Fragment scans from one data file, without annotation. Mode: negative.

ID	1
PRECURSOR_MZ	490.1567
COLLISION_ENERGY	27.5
#m/z;Relative
61.988;999

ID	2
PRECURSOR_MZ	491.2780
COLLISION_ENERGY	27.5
#m/z;Relative
52.049;153
54.015;124
61.988;330
78.959;319
116.928;200
152.996;240
181.123;211
201.781;160
277.217;999
296.133;159
334.787;157
473.230;415

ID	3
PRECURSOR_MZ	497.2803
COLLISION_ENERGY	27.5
#m/z;Relative
439.321;731
440.326;52
497.280;999

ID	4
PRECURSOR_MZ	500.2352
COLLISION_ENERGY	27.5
#m/z;Relative
61.988;999

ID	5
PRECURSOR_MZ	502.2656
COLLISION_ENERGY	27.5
#m/z;Relative
61.988;999
277.218;23

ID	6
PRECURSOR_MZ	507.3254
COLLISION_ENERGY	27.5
#m/z;Relative
53.084;45
59.014;60
61.988;335
78.959;145
152.996;280
153.999;63
155.001;103
277.218;609
278.221;550
279.223;999
471.348;690
507.330;86

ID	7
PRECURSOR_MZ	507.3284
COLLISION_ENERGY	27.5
#m/z;Relative
61.988;999
78.959;23
152.996;33
279.233;90

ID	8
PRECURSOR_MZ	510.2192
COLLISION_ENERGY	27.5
#m/z;Relative
61.988;999

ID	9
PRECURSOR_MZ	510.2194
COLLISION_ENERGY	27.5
#m/z;Relative
61.988;999
284.033;25
285.040;54
447.093;54

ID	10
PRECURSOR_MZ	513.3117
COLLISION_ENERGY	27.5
#m/z;Relative
60.993;33
455.353;937
456.355;44
513.311;999

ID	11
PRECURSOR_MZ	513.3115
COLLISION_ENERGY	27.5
#m/z;Relative
427.322;81
455.353;999
456.356;59

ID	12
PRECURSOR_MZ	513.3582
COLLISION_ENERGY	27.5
#m/z;Relative
59.014;22
69.158;19
393.317;6
513.358;999

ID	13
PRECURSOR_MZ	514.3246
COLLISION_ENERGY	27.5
#m/z;Relative
61.988;999

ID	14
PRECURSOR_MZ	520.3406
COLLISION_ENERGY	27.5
#m/z;Relative
51.031;6
61.988;8
64.928;6
152.996;13
177.093;14
192.788;6
192.986;6
197.099;6
250.917;6
389.963;6
455.288;10
455.353;204
456.358;10
520.341;999

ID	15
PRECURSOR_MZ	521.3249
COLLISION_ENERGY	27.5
#m/z;Relative
207.104;21
225.114;30
243.125;21
291.198;20
439.322;999
440.326;48
521.325;550

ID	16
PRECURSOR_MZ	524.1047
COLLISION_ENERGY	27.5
#m/z;Relative
61.988;999
152.072;23
161.025;41
255.029;23
283.025;20
461.109;60
492.177;40

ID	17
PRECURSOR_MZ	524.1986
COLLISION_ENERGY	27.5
#m/z;Relative
61.988;999

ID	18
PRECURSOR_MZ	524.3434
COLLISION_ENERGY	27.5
#m/z;Relative
61.988;999
78.959;31
152.996;39

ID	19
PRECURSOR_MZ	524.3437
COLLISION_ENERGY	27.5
#m/z;Relative
61.988;999
78.919;49

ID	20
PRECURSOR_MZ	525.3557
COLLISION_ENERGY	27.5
#m/z;Relative
61.988;148
69.009;278
87.021;139
327.371;158
400.990;156
411.454;142
455.352;263
456.358;999
457.364;223

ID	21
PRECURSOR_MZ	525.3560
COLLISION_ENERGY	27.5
#m/z;Relative
55.022;833
61.988;945
258.868;999
315.267;856

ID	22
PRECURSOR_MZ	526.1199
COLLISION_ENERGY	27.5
#m/z;Relative
61.988;999
161.025;27

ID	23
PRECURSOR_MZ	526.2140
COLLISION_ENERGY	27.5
#m/z;Relative
61.988;999

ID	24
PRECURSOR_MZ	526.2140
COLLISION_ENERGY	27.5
#m/z;Relative
61.988;999

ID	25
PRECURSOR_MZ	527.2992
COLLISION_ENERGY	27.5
#m/z;Relative
61.988;999
116.929;622
318.741;528
383.035;576

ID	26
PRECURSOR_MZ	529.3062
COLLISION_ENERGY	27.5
#m/z;Relative
54.965;19
61.988;27
78.959;35
82.954;22
96.960;190
152.995;36
191.056;39
285.039;35
351.687;18
451.697;21
453.339;26
471.347;558
472.352;44
529.306;999

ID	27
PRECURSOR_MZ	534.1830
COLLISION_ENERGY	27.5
#m/z;Relative
61.988;999

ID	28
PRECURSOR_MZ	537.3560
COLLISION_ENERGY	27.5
#m/z;Relative
455.353;999
456.356;66
537.357;630

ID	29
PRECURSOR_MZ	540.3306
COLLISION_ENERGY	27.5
#m/z;Relative
61.988;999
455.354;101
540.330;628

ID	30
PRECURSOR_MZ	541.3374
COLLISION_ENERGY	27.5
#m/z;Relative
59.014;22
61.988;30
167.108;999
211.097;73
211.134;23
308.064;25
309.039;21
310.043;58
311.046;61
329.234;160
352.055;20

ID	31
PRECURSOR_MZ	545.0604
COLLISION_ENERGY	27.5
#m/z;Relative
79.957;23
96.960;999

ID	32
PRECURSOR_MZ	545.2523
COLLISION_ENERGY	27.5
#m/z;Relative
59.014;311
61.988;133
96.960;999
151.004;144
162.839;121
209.117;173
313.356;136
448.095;157

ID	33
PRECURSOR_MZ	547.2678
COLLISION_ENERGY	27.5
#m/z;Relative
53.031;260
61.988;373
63.957;236
67.040;228
101.024;317
209.119;684
229.274;270
294.280;247
499.690;262
524.274;323
547.267;999

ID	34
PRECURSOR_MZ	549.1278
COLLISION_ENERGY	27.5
#m/z;Relative
59.014;87
71.014;50
82.954;36
84.939;30
84.951;25
89.025;25
96.960;170
98.956;124
99.926;306
100.934;227
101.024;23
115.921;165
116.929;999
117.929;22
126.949;39
154.944;25
161.024;27
336.067;35
353.069;42
469.116;94
513.105;76
549.127;491

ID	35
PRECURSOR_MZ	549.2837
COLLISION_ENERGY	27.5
#m/z;Relative
51.035;302
55.064;293
70.009;381
70.012;706
78.959;721
94.925;527
115.121;269
152.996;369
209.118;361
267.233;797
277.217;999
305.176;705
476.279;346
492.309;433
494.122;314
549.283;397

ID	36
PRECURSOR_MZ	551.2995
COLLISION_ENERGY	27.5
#m/z;Relative
61.988;999
78.959;201
94.090;94
96.960;174
152.996;142
162.959;109
171.103;182
191.144;135
211.134;768
245.043;164
245.190;184
289.182;807
307.192;939
325.201;187
482.260;128
498.415;110

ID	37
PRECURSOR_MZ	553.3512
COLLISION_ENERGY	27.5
#m/z;Relative
61.988;21
80.965;71
307.191;20
471.348;999
472.348;45
553.350;666

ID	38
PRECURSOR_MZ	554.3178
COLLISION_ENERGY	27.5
#m/z;Relative
61.988;999
80.965;68

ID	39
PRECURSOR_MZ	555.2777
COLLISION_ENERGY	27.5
#m/z;Relative
61.988;54
99.926;224
100.934;645
115.921;935
116.929;38
277.217;24
455.354;29
457.363;24
555.278;999

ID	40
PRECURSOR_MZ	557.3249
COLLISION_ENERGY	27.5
#m/z;Relative
54.934;461
199.960;490
357.307;506
503.210;999

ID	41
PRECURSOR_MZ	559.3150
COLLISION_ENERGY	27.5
#m/z;Relative
69.080;28
78.959;73
152.996;36
168.043;21
242.080;31
277.217;999
278.221;33
502.294;530
503.299;24

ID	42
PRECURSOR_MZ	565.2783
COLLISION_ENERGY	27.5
#m/z;Relative
61.988;108
116.929;999
382.055;68
495.226;88
558.560;72

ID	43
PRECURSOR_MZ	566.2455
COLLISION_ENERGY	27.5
#m/z;Relative
61.988;999

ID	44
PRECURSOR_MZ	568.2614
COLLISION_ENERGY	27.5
#m/z;Relative
61.988;999

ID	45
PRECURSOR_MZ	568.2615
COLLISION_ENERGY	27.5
#m/z;Relative
61.988;999
135.045;21

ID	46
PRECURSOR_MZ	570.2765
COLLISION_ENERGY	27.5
#m/z;Relative
61.988;999

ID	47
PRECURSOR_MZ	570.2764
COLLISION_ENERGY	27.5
#m/z;Relative
61.988;999

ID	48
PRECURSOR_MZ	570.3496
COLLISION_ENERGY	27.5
#m/z;Relative
61.988;999

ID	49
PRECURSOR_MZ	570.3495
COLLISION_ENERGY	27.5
#m/z;Relative
61.988;999

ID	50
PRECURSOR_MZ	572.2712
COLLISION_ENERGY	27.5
#m/z;Relative
61.988;999

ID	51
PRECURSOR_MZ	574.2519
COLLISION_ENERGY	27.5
#m/z;Relative
61.072;10
69.071;32
69.075;28
78.959;11
94.925;24
96.960;29
99.926;66
103.999;8
115.921;32
116.928;85
118.900;265
119.907;46
134.894;71
168.999;11
278.314;11
293.973;9
309.206;14
456.358;12
538.273;76
574.252;999

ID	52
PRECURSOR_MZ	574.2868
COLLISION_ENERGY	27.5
#m/z;Relative
61.988;999
505.173;20

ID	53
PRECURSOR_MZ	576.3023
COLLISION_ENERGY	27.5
#m/z;Relative
61.988;999
80.965;34

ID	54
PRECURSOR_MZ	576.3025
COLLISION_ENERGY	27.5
#m/z;Relative
61.988;999
78.959;23
80.965;26

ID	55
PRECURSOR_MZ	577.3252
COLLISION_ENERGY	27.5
#m/z;Relative
59.014;32
61.988;219
78.959;100
93.035;162
127.149;37
128.902;38
135.045;65
152.996;80
168.043;42
173.046;141
183.946;34
191.056;380
195.139;125
269.020;41
269.045;172
271.970;35
277.218;148
295.194;36
295.227;879
391.987;39
520.304;999
577.321;51

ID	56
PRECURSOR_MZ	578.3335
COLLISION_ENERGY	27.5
#m/z;Relative
61.988;999
70.001;28
70.004;24
177.019;26
277.218;35
278.222;25
298.286;25
406.724;21
424.311;23
479.360;22

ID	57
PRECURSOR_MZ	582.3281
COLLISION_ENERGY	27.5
#m/z;Relative
61.988;999
78.959;193
96.960;296
100.934;28
115.921;38
116.928;53
152.996;59
179.892;43
180.900;37
196.895;52
236.926;35
255.234;23
256.237;24
484.277;30
519.335;29
582.326;23

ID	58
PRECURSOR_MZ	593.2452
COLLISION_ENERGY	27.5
#m/z;Relative
59.014;21
60.993;153
88.988;999
89.024;106
133.030;20
135.045;23
161.024;60
269.045;262
284.033;109
299.056;130

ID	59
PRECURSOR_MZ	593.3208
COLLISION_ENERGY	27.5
#m/z;Relative
78.959;347
80.965;43
96.970;86
113.097;127
122.985;44
152.996;283
168.043;56
195.139;126
223.134;232
242.080;89
269.046;160
284.032;45
285.041;124
293.212;999
295.228;58
307.228;208
375.158;77
420.214;41
447.214;43
448.210;126
518.287;65
536.301;60

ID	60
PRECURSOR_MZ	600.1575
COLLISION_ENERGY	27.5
#m/z;Relative
61.988;999

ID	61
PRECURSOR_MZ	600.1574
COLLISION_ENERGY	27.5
#m/z;Relative
61.988;999
243.066;79
537.161;40

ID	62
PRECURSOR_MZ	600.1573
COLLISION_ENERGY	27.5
#m/z;Relative
61.988;999

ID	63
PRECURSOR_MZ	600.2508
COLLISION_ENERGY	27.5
#m/z;Relative
61.988;999
